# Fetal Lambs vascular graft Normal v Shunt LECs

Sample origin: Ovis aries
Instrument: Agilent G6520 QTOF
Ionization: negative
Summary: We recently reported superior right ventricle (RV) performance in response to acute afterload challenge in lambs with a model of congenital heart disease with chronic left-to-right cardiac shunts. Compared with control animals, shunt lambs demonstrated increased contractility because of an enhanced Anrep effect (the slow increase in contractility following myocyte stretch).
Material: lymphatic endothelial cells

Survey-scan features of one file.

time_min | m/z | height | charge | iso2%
18.39 | 134.040 | 2.9e3 | - | -
18.41 | 294.993 | 8.1e3 | 1 | -
18.41 | 780.022 | 3.2e3 | - | -
18.41 | 293.997 | 2.2e3 | - | -
18.41 | 663.982 | 2.1e3 | 1 | -
18.43 | 742.066 | 1.8e5 | 1 | 7
18.43 | 620.018 | 6.0e4 | 1 | 5
18.43 | 764.047 | 1.9e4 | 1 | 8
18.43 | 753.059 | 2.6e3 | 2 | -
18.43 | 293.995 | 2.4e3 | - | -
18.44 | 309.506 | 7.0e3 | 2 | -
18.44 | 207.065 | 3.1e3 | - | -
18.44 | 642.000 | 2.8e3 | 1 | -
18.49 | 301.011 | 6.8e3 | - | -
18.49 | 372.969 | 4.9e3 | 1 | -
18.49 | 244.966 | 2.1e3 | - | -
18.49 | 300.016 | 2.0e3 | - | -
18.49 | 417.097 | 2.0e3 | - | -
18.53 | 928.058 | 4.7e3 | 1 | -
18.56 | 206.967 | 9.5e3 | - | -
18.56 | 207.009 | 7.1e3 | - | -
18.56 | 288.960 | 2.8e3 | - | -
18.56 | 371.976 | 2.2e3 | - | -
18.58 | 184.985 | 5.2e4 | 1 | 3
18.58 | 370.978 | 1.4e4 | - | -
18.58 | 378.990 | 9.9e3 | 1 | -
18.58 | 226.942 | 7.5e3 | 1 | 18
18.58 | 392.958 | 3.4e3 | - | -
18.58 | 394.924 | 3.4e3 | - | -
18.59 | 366.934 | 4.1e3 | - | -
18.59 | 444.911 | 1.8e3 | - | -
18.61 | 377.993 | 2.5e3 | - | -
18.73 | 340.941 | 6.6e3 | - | -
18.73 | 244.959 | 3.3e3 | - | -
18.73 | 166.976 | 2.9e3 | - | -
18.74 | 262.962 | 8.1e3 | - | -
18.76 | 174.950 | 2.0e3 | - | -
18.78 | 418.914 | 3.0e3 | 1 | -
18.86 | 165.019 | 2.1e4 | - | -
18.91 | 336.900 | 2.0e3 | - | -
18.91 | 258.920 | 2.0e3 | - | -
18.93 | 166.023 | 2.4e3 | - | -
18.93 | 396.858 | 1.9e3 | - | -
18.93 | 193.024 | 1.9e3 | - | -
18.96 | 121.029 | 2.3e4 | 1 | -
19.03 | 400.906 | 3.1e3 | - | -
19.06 | 156.938 | 4.3e3 | - | -
19.08 | 226.942 | 5.6e3 | 1 | 12
19.08 | 246.946 | 2.1e3 | - | -
19.08 | 188.956 | 1.8e3 | - | -
19.09 | 166.975 | 3.5e4 | 1 | 2
19.09 | 334.956 | 1.3e4 | 1 | -
19.09 | 78.959 | 1.2e4 | - | -
19.09 | 148.965 | 7.3e3 | 1 | -
19.09 | 394.923 | 2.8e3 | 1 | -
19.09 | 376.913 | 2.2e3 | 1 | -
19.11 | 244.955 | 8.9e3 | - | -
19.14 | 322.929 | 8.3e3 | 1 | 13
19.16 | 174.951 | 2.0e3 | - | -
19.18 | 234.914 | 2.4e3 | - | -
19.21 | 158.924 | 3.0e3 | - | -
19.23 | 448.002 | 1.9e4 | 1 | 5
19.23 | 440.039 | 4.3e3 | - | -
19.23 | 346.055 | 3.3e3 | - | -
19.23 | 525.979 | 2.0e3 | 1 | -
19.24 | 426.021 | 2.2e5 | 1 | 3
19.24 | 441.039 | 2.1e4 | - | -
19.24 | 853.047 | 4.7e3 | 1 | 11
19.24 | 463.018 | 2.3e3 | - | -
19.24 | 463.977 | 2.2e3 | 1 | -
19.24 | 881.024 | 1.9e3 | - | -
19.26 | 503.997 | 9.7e3 | 1 | 10
19.26 | 408.009 | 2.6e3 | 1 | -
19.28 | 581.976 | 2.4e3 | - | -
19.56 | 232.924 | 3.6e3 | 1 | 29
19.58 | 605.997 | 1.8e3 | - | -
19.78 | 338.987 | 7.3e4 | 1 | 3
19.78 | 360.969 | 9.6e3 | 1 | -
19.78 | 398.953 | 5.4e3 | 1 | -
19.79 | 458.919 | 2.7e3 | 1 | -
19.79 | 850.127 | 2.0e3 | 1 | -
19.84 | 396.863 | 4.2e3 | 1 | 30
19.88 | 474.841 | 3.7e3 | 1 | 41
19.93 | 235.013 | 3.7e3 | - | -
19.94 | 414.546 | 7.9e3 | 2 | -
19.96 | 433.538 | 6.6e3 | 1 | -
19.96 | 472.527 | 3.3e3 | 2 | -
19.98 | 673.062 | 2.0e3 | 1 | -
19.98 | 399.097 | 1.9e3 | - | -
19.99 | 808.118 | 2.4e5 | 1 | 11
19.99 | 403.555 | 1.4e5 | 2 | -
19.99 | 830.098 | 1.9e4 | 1 | -
19.99 | 134.047 | 5.3e3 | - | -
19.99 | 673.066 | 2.0e3 | 1 | -
20.01 | 832.076 | 6.1e3 | 1 | -
20.01 | 728.149 | 2.6e3 | 1 | -
20.01 | 846.072 | 2.6e3 | 1 | -
20.01 | 511.516 | 2.0e3 | 2 | -
20.01 | 408.017 | 1.9e3 | - | -
20.03 | 850.074 | 3.3e3 | 1 | 69
20.03 | 434.042 | 2.2e3 | - | -
20.04 | 463.997 | 1.2e4 | 1 | -
20.04 | 885.039 | 3.4e3 | 1 | -
20.04 | 362.049 | 2.8e3 | - | -
20.04 | 158.924 | 2.6e3 | - | -
20.04 | 792.101 | 2.5e3 | 1 | 15
20.04 | 464.995 | 1.9e3 | - | -
20.04 | 424.004 | 1.8e3 | - | -
20.06 | 442.016 | 1.6e5 | 1 | 3
20.06 | 519.992 | 7.7e3 | 1 | 11
20.06 | 479.969 | 2.0e3 | - | -
20.06 | 282.251 | 1.8e3 | - | -
20.08 | 760.076 | 2.2e3 | 1 | -
20.08 | 597.969 | 1.9e3 | - | -
20.11 | 776.106 | 1.5e4 | 1 | 11
20.11 | 192.993 | 2.6e3 | - | -
20.13 | 387.550 | 1.1e4 | 2 | -
20.13 | 235.004 | 3.3e3 | - | -
20.13 | 798.089 | 3.1e3 | 1 | -
20.16 | 744.082 | 8.7e3 | 1 | 9
20.19 | 766.104 | 5.4e3 | 1 | 16
20.24 | 382.549 | 5.4e3 | - | -
20.36 | 433.294 | 2.5e3 | 1 | -
20.39 | 412.828 | 2.0e3 | - | -
20.48 | 248.970 | 2.0e3 | - | -
20.51 | 426.020 | 2.8e3 | - | -
20.53 | 254.900 | 1.8e3 | - | -
20.56 | 235.003 | 3.5e3 | - | -
20.58 | 184.985 | 4.1e3 | - | -
20.61 | 235.013 | 3.1e3 | - | -
20.61 | 967.999 | 2.4e3 | - | -
20.61 | 174.956 | 2.0e3 | - | -
20.66 | 193.026 | 1.8e3 | - | -
20.71 | 194.888 | 2.0e3 | - | -
20.73 | 248.970 | 2.1e3 | - | -
20.89 | 217.002 | 3.8e3 | - | -
20.93 | 406.541 | 4.2e3 | 2 | -
20.93 | 174.953 | 1.9e3 | - | -
20.96 | 516.020 | 3.7e3 | - | -
20.98 | 527.964 | 1.5e4 | 1 | 9
20.98 | 426.020 | 9.9e3 | 1 | -
20.98 | 549.948 | 2.9e3 | - | -
20.98 | 547.942 | 2.4e3 | - | -
20.98 | 565.948 | 1.9e3 | 1 | -
20.99 | 505.986 | 8.0e4 | 1 | 4
20.99 | 158.925 | 2.2e3 | - | -
20.99 | 543.941 | 2.0e3 | 1 | -
20.99 | 587.968 | 1.9e3 | - | -
20.99 | 448.001 | 1.9e3 | - | -
21.08 | 235.004 | 3.2e3 | - | -
21.09 | 194.884 | 1.8e3 | - | -
21.41 | 254.901 | 1.8e3 | - | -
21.61 | 414.862 | 2.3e3 | - | -
21.64 | 395.870 | 1.9e3 | - | -
21.66 | 352.856 | 2.1e3 | 1 | 46
21.73 | 463.993 | 3.3e3 | - | -
21.74 | 543.959 | 1.2e4 | 1 | 13
21.74 | 442.015 | 9.1e3 | 1 | -
21.74 | 565.942 | 2.2e3 | - | -
21.76 | 521.982 | 5.9e4 | 1 | 4
21.76 | 581.943 | 2.1e3 | 1 | -
21.78 | 310.901 | 2.1e3 | - | -
21.79 | 605.996 | 2.2e3 | - | -
21.86 | 194.884 | 1.9e3 | - | -
22.01 | 244.965 | 2.6e3 | - | -
22.06 | 258.920 | 3.6e3 | - | -
22.08 | 440.863 | 2.0e3 | - | -
22.13 | 194.881 | 1.9e3 | - | -
22.16 | 352.853 | 1.9e3 | - | -
22.19 | 338.893 | 1.8e3 | - | -
22.24 | 174.955 | 2.5e3 | - | -
22.26 | 337.897 | 2.3e3 | - | -
22.44 | 235.020 | 2.5e3 | - | -
22.46 | 254.902 | 1.9e3 | - | -
22.69 | 235.024 | 2.2e3 | - | -
22.73 | 412.828 | 3.0e3 | - | -
22.76 | 414.865 | 2.7e3 | - | -
22.84 | 780.027 | 1.8e3 | - | -
22.99 | 436.860 | 2.0e3 | - | -
23.03 | 473.848 | 2.0e3 | - | -
23.04 | 194.881 | 2.5e3 | - | -
23.13 | 414.863 | 2.6e3 | - | -
23.28 | 440.867 | 2.3e3 | - | -
23.29 | 223.021 | 2.1e3 | - | -
23.34 | 216.923 | 1.9e3 | - | -
23.36 | 412.829 | 3.3e3 | - | -
23.41 | 518.849 | 2.6e3 | - | -
23.54 | 235.024 | 2.4e3 | - | -
23.56 | 982.018 | 2.2e4 | - | -
23.56 | 398.862 | 2.8e3 | - | -
23.63 | 705.990 | 1.0e4 | - | -
23.74 | 194.881 | 2.1e3 | - | -
23.84 | 338.896 | 2.7e3 | - | -
23.96 | 476.843 | 2.3e3 | - | -
23.99 | 414.867 | 3.2e3 | - | -
24.13 | 235.029 | 2.8e3 | - | -
24.18 | 276.948 | 1.9e3 | - | -
24.29 | 806.987 | 7.4e3 | - | -
24.29 | 254.902 | 2.0e3 | - | -
24.29 | 192.883 | 1.8e3 | - | -
24.33 | 223.020 | 1.9e3 | - | -
24.36 | 440.866 | 3.0e3 | - | -
24.41 | 274.881 | 1.8e3 | - | -
24.44 | 192.885 | 1.8e3 | - | -
24.46 | 981.019 | 1.2e5 | - | -
24.46 | 880.020 | 8.7e3 | - | -
24.56 | 980.017 | 5.8e5 | - | -
24.63 | 805.984 | 4.2e4 | - | -
24.63 | 436.860 | 2.0e3 | - | -
24.71 | 578.814 | 3.1e3 | - | -
24.74 | 338.896 | 2.9e3 | - | -
24.76 | 244.967 | 1.9e3 | - | -
24.79 | 438.856 | 1.9e3 | - | -
24.83 | 1030.011 | 3.7e3 | - | -
24.83 | 265.033 | 1.8e3 | - | -
24.88 | 235.029 | 2.5e3 | - | -
24.91 | 500.846 | 2.0e3 | 1 | -
24.94 | 957.968 | 2.4e3 | - | -
25.04 | 193.020 | 2.0e3 | - | -
25.06 | 254.904 | 2.0e3 | - | -
25.09 | 263.035 | 8.2e3 | - | -
25.09 | 605.997 | 1.9e3 | - | -
25.16 | 235.029 | 2.6e3 | - | -
25.26 | 254.904 | 2.0e3 | - | -
25.28 | 221.024 | 1.3e4 | - | -
25.33 | 244.965 | 2.5e3 | - | -
25.48 | 223.022 | 2.0e3 | - | -
25.48 | 706.993 | 1.8e3 | - | -
25.56 | 414.866 | 3.3e3 | - | -
25.56 | 370.869 | 2.2e3 | - | -
25.56 | 193.025 | 1.9e3 | - | -
25.59 | 276.947 | 1.8e3 | - | -
25.63 | 274.880 | 1.9e3 | - | -
25.74 | 192.883 | 1.8e3 | - | -
25.79 | 244.965 | 2.4e3 | - | -
25.89 | 235.026 | 2.3e3 | - | -
25.93 | 254.902 | 2.2e3 | - | -
26.03 | 440.866 | 2.8e3 | - | -
26.03 | 194.882 | 2.0e3 | - | -
26.16 | 535.807 | 2.4e3 | - | -
26.28 | 186.974 | 2.2e3 | - | -
26.31 | 881.024 | 2.3e3 | - | -
26.34 | 254.903 | 1.9e3 | - | -
26.53 | 194.883 | 1.8e3 | - | -
26.56 | 475.841 | 4.0e3 | - | -
26.56 | 354.954 | 2.0e3 | - | -
26.58 | 398.862 | 4.0e3 | - | -
26.59 | 258.920 | 5.1e3 | - | -
26.59 | 534.807 | 5.0e3 | - | -
26.59 | 476.839 | 3.5e3 | - | -
26.59 | 440.867 | 2.7e3 | - | -
26.61 | 335.901 | 4.8e3 | - | -
26.61 | 414.868 | 4.2e3 | - | -
26.63 | 352.856 | 3.8e3 | - | -
26.63 | 194.938 | 3.4e3 | - | -
26.63 | 370.868 | 3.3e3 | - | -
26.63 | 473.845 | 3.0e3 | - | -
26.64 | 154.947 | 3.3e4 | - | -
26.64 | 136.936 | 9.2e3 | - | -
26.64 | 456.831 | 4.7e3 | 1 | -
26.64 | 174.956 | 4.0e3 | - | -
26.64 | 395.867 | 4.0e3 | - | -
26.64 | 518.849 | 2.9e3 | - | -
26.64 | 198.999 | 1.8e3 | - | -
26.66 | 336.897 | 1.8e4 | 1 | -
26.66 | 186.973 | 2.5e3 | - | -
26.68 | 156.946 | 3.0e3 | - | -
26.69 | 172.957 | 4.1e4 | - | -
26.69 | 474.841 | 1.1e4 | - | -
26.71 | 173.957 | 4.9e3 | - | -
26.71 | 412.828 | 3.8e3 | - | -
26.73 | 396.863 | 1.5e4 | 1 | -
26.73 | 338.897 | 3.3e3 | 1 | 13
26.73 | 254.902 | 2.1e3 | - | -
26.74 | 155.947 | 3.9e3 | - | -
26.74 | 116.962 | 2.7e3 | - | -
26.74 | 274.880 | 2.6e3 | - | -
26.74 | 233.924 | 1.9e3 | - | -
26.76 | 232.924 | 1.1e4 | - | -
26.79 | 292.891 | 1.1e4 | 1 | -
26.79 | 310.901 | 4.1e3 | - | -
26.81 | 234.922 | 2.1e3 | - | -
26.83 | 407.279 | 1.9e3 | 1 | -
26.84 | 433.295 | 4.8e3 | 1 | -
26.86 | 294.889 | 2.2e3 | - | -
26.88 | 330.982 | 1.8e3 | - | -
26.89 | 380.971 | 2.0e3 | - | -
26.91 | 225.011 | 4.6e3 | - | -
26.91 | 430.969 | 2.1e3 | - | -
26.93 | 235.181 | 3.6e3 | - | -
26.93 | 199.170 | 3.0e3 | - | -
26.93 | 1040.036 | 2.0e3 | - | -
26.98 | 439.113 | 2.9e3 | - | -
26.98 | 227.201 | 2.9e3 | - | -
26.99 | 265.148 | 3.7e4 | 1 | 7
26.99 | 235.027 | 2.5e3 | - | -
27.03 | 248.973 | 3.0e4 | - | -
27.03 | 311.169 | 8.4e3 | 1 | 10
27.03 | 325.184 | 3.1e3 | 1 | -
27.04 | 255.233 | 1.3e4 | 1 | -
27.06 | 283.264 | 7.3e3 | 1 | -
27.13 | 282.252 | 2.0e3 | - | -
27.18 | 194.937 | 2.2e3 | - | -
27.34 | 286.912 | 2.1e3 | 1 | 49
27.49 | 193.024 | 1.8e3 | - | -
27.63 | 193.027 | 1.8e3 | - | -
27.68 | 165.018 | 2.3e3 | - | -
27.69 | 475.841 | 2.2e3 | - | -
27.71 | 235.024 | 3.0e3 | - | -
27.74 | 476.841 | 1.9e3 | - | -
27.76 | 414.863 | 2.0e3 | - | -
27.96 | 157.123 | 3.2e3 | - | -
28.06 | 194.902 | 2.6e3 | - | -
28.08 | 171.137 | 1.8e3 | - | -
28.21 | 207.068 | 8.4e3 | 1 | 8
28.21 | 227.200 | 1.8e3 | - | -
28.31 | 235.026 | 3.3e3 | - | -
28.38 | 194.898 | 2.5e3 | - | -
28.38 | 412.834 | 2.2e3 | - | -
28.38 | 194.933 | 2.1e3 | - | -
28.39 | 143.107 | 2.4e3 | - | -
28.44 | 302.988 | 2.0e3 | - | -
28.49 | 235.028 | 3.1e3 | - | -
28.53 | 258.919 | 2.3e3 | - | -
28.56 | 175.043 | 1.7e4 | - | -
28.59 | 193.033 | 2.3e3 | - | -
28.68 | 193.025 | 2.5e3 | - | -
28.73 | 176.045 | 2.4e3 | - | -
28.76 | 235.024 | 3.3e3 | - | -
28.78 | 279.232 | 5.6e3 | - | -
28.81 | 201.025 | 3.4e3 | - | -
28.89 | 119.036 | 2.6e4 | 1 | 5
28.89 | 179.014 | 4.7e3 | - | -
28.89 | 194.934 | 1.8e3 | - | -
28.91 | 281.248 | 1.1e4 | - | -
28.91 | 1015.983 | 2.4e3 | - | -
28.91 | 59.014 | 2.4e3 | - | -
28.93 | 217.003 | 5.3e3 | - | -
28.93 | 300.991 | 3.4e3 | - | -
28.93 | 171.138 | 2.5e3 | - | -
28.93 | 194.893 | 2.3e3 | - | -
28.93 | 258.922 | 1.9e3 | 1 | -
28.98 | 240.969 | 1.0e4 | 1 | 64
28.98 | 244.965 | 4.2e3 | - | -
28.98 | 302.985 | 2.0e3 | - | -
28.99 | 151.055 | 5.0e3 | - | -
29.04 | 235.020 | 3.7e3 | - | -
29.08 | 412.831 | 1.8e3 | - | -
29.09 | 311.168 | 3.5e3 | - | -
29.11 | 955.971 | 1.6e4 | 1 | 32
29.11 | 282.252 | 2.3e3 | - | -
29.11 | 171.136 | 2.1e3 | - | -
29.13 | 966.997 | 3.0e4 | 1 | -
29.13 | 982.994 | 2.7e4 | 1 | -
29.13 | 996.010 | 6.9e3 | - | -
29.13 | 1031.979 | 2.6e3 | - | -
29.21 | 176.071 | 2.3e3 | - | -
29.23 | 154.971 | 8.5e3 | - | -
29.24 | 396.920 | 5.2e3 | - | -
29.24 | 194.936 | 2.1e3 | - | -
29.34 | 396.863 | 4.4e3 | - | -
29.36 | 256.237 | 1.8e3 | - | -
29.37 | 194.895 | 2.4e3 | - | -
29.42 | 474.843 | 3.7e3 | - | -
29.71 | 256.235 | 2.0e3 | - | -
29.81 | 276.946 | 1.9e3 | - | -
29.84 | 265.148 | 9.3e3 | - | -
29.87 | 302.989 | 2.3e3 | - | -
29.89 | 193.033 | 2.1e3 | - | -
29.94 | 199.170 | 2.2e3 | - | -
30.06 | 141.016 | 2.0e3 | - | -
30.22 | 325.184 | 2.3e3 | - | -
30.24 | 302.988 | 2.0e3 | 1 | -
30.31 | 311.169 | 3.5e3 | - | -
30.46 | 194.896 | 1.8e3 | - | -
30.57 | 1030.011 | 2.6e3 | - | -
30.57 | 227.201 | 2.1e3 | - | -
30.74 | 235.002 | 3.4e3 | - | -
30.74 | 235.034 | 2.8e3 | - | -
30.74 | 171.138 | 2.2e3 | - | -
30.87 | 193.033 | 1.9e3 | - | -
30.99 | 192.994 | 2.1e3 | - | -
31.09 | 249.013 | 8.1e3 | - | -
31.09 | 194.891 | 2.1e3 | - | -
31.22 | 235.017 | 3.1e3 | - | -
31.32 | 282.252 | 2.0e3 | - | -
31.47 | 302.988 | 2.2e3 | - | -
31.49 | 171.138 | 2.5e3 | - | -
31.57 | 235.018 | 3.3e3 | - | -
31.69 | 396.861 | 2.4e3 | - | -
31.72 | 235.013 | 3.6e3 | - | -
31.77 | 192.994 | 1.9e3 | - | -
31.81 | 410.856 | 1.9e3 | - | -
31.86 | 235.018 | 3.3e3 | - | -
31.87 | 233.044 | 1.9e3 | - | -
32.04 | 235.015 | 3.5e3 | - | -
32.17 | 227.201 | 2.2e3 | - | -
32.27 | 171.138 | 2.5e3 | - | -
32.29 | 302.987 | 2.3e3 | - | -
32.67 | 249.016 | 7.4e3 | - | -
